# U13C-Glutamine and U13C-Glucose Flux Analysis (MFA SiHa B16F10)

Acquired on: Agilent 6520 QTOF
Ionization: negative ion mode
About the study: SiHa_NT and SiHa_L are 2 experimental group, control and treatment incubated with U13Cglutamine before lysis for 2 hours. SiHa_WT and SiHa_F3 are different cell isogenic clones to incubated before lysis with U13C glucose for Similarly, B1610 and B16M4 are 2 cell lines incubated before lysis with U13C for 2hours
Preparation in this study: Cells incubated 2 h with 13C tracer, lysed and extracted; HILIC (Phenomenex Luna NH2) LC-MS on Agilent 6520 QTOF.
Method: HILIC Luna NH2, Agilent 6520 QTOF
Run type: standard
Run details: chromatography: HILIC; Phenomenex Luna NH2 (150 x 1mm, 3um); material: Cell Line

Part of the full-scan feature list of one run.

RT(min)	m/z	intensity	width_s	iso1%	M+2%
17.28	235.182	8.6e2	16	-	-
17.30	198.954	8.4e2	15	-	-
17.30	193.910	8.3e2	14	-	-
17.30	122.968	7.5e2	75	-	-
17.33	143.108	9.3e2	15	-	-
17.35	285.098	1.2e3	40	-	-
17.37	691.976	7.9e2	33	-	-
17.38	434.290	1.0e3	27	-	-
17.38	211.079	8.2e2	13	-	-
17.38	325.005	7.9e2	27	-	-
17.40	295.831	1.8e3	9	-	-
17.40	138.911	1.8e3	13	-	-
17.40	394.865	1.6e3	12	-	-
17.40	217.854	1.5e3	15	-	-
17.40	454.834	1.2e3	25	-	-
17.42	141.015	1.3e3	23	-	-
17.42	296.830	1.1e3	9	-	-
17.42	276.821	1.0e3	14	-	-
17.42	235.112	9.6e2	17	-	-
17.42	193.054	8.9e2	12	-	-
17.42	136.891	8.0e2	15	-	-
17.43	461.977	1.7e3	13	-	-
17.43	316.889	1.1e3	17	-	-
17.43	435.278	1.1e3	32	-	-
17.43	332.852	8.6e2	26	-	-
17.45	372.809	1.7e3	11	-	-
17.45	314.927	7.9e2	24	-	-
17.45	261.127	7.4e2	12	-	-
17.47	394.868	1.6e3	15	-	-
17.47	196.033	9.1e2	18	-	-
17.47	348.866	8.7e2	39	-	-
17.50	160.893	1.2e3	35	-	-
17.53	429.838	1.1e3	46	-	-
17.53	334.143	9.1e2	28	-	-
17.53	363.205	9.1e2	35	-	-
17.53	362.218	8.1e2	9	-	-
17.53	380.902	7.6e2	23	-	-
17.53	283.267	7.5e2	21	-	-
17.55	440.028	1.8e3	25	-	-
17.55	364.056	7.2e2	9	-	-
17.57	257.925	1.3e3	23	-	-
17.57	177.036	1.2e3	11	-	-
17.57	143.106	9.7e2	8	-	-
17.57	490.304	7.4e2	11	-	-
17.60	233.048	8.7e2	17	-	-
17.60	134.974	8.0e2	7	-	-
17.60	450.295	7.8e2	5	-	-
17.62	581.365	1.0e3	127	56	-
17.62	196.032	9.0e2	21	-	-
17.63	120.038	9.1e2	31	-	-
17.63	457.291	8.7e2	77	-	-
17.63	462.281	7.6e2	17	-	-
17.67	353.856	9.5e2	10	-	-
17.68	235.179	9.1e2	21	-	-
17.70	418.246	7.6e2	13	-	-
17.73	257.923	1.2e3	15	-	-
17.73	463.277	1.2e3	38	35	-
17.73	193.052	9.8e2	24	-	-
17.73	506.813	8.0e2	40	-	-
17.73	457.297	7.8e2	11	-	-
17.75	275.106	1.4e3	58	-	-
17.75	197.908	1.2e3	12	-	-
17.75	186.975	1.2e3	27	-	-
17.75	177.037	1.1e3	4	-	-
17.75	259.020	9.1e2	14	-	-
17.75	477.288	7.3e2	10	-	-
17.77	435.280	1.1e3	34	-	-
17.77	445.287	7.4e2	28	-	-
17.78	150.934	1.6e3	60	-	-
17.78	306.076	1.4e3	27	-	-
17.78	304.168	1.1e3	93	-	-
17.80	286.910	1.7e3	17	-	-
17.80	475.302	1.7e3	243	-	-
17.80	288.909	9.5e2	7	-	-
17.80	141.015	8.2e2	35	-	-
17.80	490.804	7.5e2	8	-	-
17.80	318.883	7.5e2	5	-	-
17.82	436.969	1.2e3	19	-	-
17.82	143.109	1.0e3	17	-	-
17.82	214.915	9.6e2	44	-	-
17.82	439.872	8.2e2	15	-	-
17.82	285.046	7.8e2	43	-	-
17.83	286.913	1.4e3	10	-	-
17.83	233.043	1.2e3	11	-	-
17.83	133.013	1.0e3	5	-	-
17.83	462.281	7.8e2	10	-	-
17.85	493.316	8.5e2	48	-	-
17.85	594.778	8.0e2	11	51	-
17.85	138.934	7.8e2	26	-	-
17.85	673.369	7.7e2	90	-	-
17.87	577.817	9.6e2	20	-	-
17.87	253.022	8.6e2	30	-	-
17.87	312.985	7.5e2	25	-	-
17.88	294.886	1.5e3	38	-	-
17.88	458.828	9.9e2	17	-	-
17.88	371.868	7.6e2	22	-	-
17.90	217.100	9.4e2	33	-	-
17.90	423.271	7.4e2	10	-	-
17.90	391.242	7.4e2	16	-	-
17.92	536.807	1.4e3	20	-	-
